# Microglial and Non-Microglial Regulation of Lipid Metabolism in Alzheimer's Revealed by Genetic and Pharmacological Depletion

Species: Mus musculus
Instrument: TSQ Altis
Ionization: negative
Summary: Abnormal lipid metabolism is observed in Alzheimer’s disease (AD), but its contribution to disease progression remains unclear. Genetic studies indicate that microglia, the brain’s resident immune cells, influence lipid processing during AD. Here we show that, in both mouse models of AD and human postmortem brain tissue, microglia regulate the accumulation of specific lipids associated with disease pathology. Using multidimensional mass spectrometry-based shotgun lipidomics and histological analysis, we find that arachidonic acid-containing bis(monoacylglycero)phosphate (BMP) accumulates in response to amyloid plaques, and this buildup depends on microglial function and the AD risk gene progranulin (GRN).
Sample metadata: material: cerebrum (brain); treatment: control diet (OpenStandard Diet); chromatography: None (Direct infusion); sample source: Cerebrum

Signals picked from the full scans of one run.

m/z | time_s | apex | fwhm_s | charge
658.3 | 3 | 8.6e4 | 2 | -
683.3 | 3 | 7.9e4 | 19 | -
889.2 | 3 | 5.0e4 | 5 | -
999.4 | 3 | 4.3e4 | 7 | -
723.7 | 5 | 7.2e4 | 14 | -
657.5 | 5 | 6.8e4 | 10 | -
971.4 | 5 | 6.2e4 | 6 | -
887.5 | 5 | 5.7e4 | 7 | -
713.2 | 5 | 5.2e4 | 6 | -
873.8 | 5 | 4.6e4 | 14 | -
620.6 | 6 | 8.2e4 | 6 | -
679.9 | 6 | 7.1e4 | 2 | -
919.3 | 6 | 7.1e4 | 10 | -
648.5 | 6 | 6.7e4 | 10 | -
921.8 | 6 | 6.3e4 | 9 | -
985.5 | 6 | 6.1e4 | 8 | 1
705.4 | 6 | 5.8e4 | 5 | -
975.4 | 6 | 5.8e4 | 8 | -
827.5 | 6 | 5.6e4 | 16 | -
867.4 | 6 | 5.2e4 | 10 | -
945.9 | 6 | 4.7e4 | 10 | -
735.4 | 6 | 9.5e4 | 8 | -
658.7 | 6 | 8.6e4 | 7 | -
776.1 | 6 | 7.2e4 | 7 | -
878.3 | 6 | 7.1e4 | 6 | -
671.8 | 6 | 7.1e4 | 11 | -
951.1 | 6 | 5.9e4 | 23 | -
917.7 | 6 | 5.4e4 | 6 | -
970.7 | 6 | 5.4e4 | 5 | -
900.8 | 6 | 4.7e4 | 26 | -
654.0 | 7 | 9.2e4 | 16 | -
852.0 | 7 | 8.9e4 | 16 | -
674.8 | 7 | 8.7e4 | 8 | -
698.6 | 7 | 7.9e4 | 5 | -
782.6 | 7 | 7.8e4 | 17 | -
606.6 | 7 | 7.5e4 | 6 | -
846.2 | 7 | 7.5e4 | 6 | -
849.0 | 7 | 6.5e4 | 4 | -
993.8 | 7 | 5.9e4 | 2 | -
645.5 | 7 | 5.9e4 | 6 | -
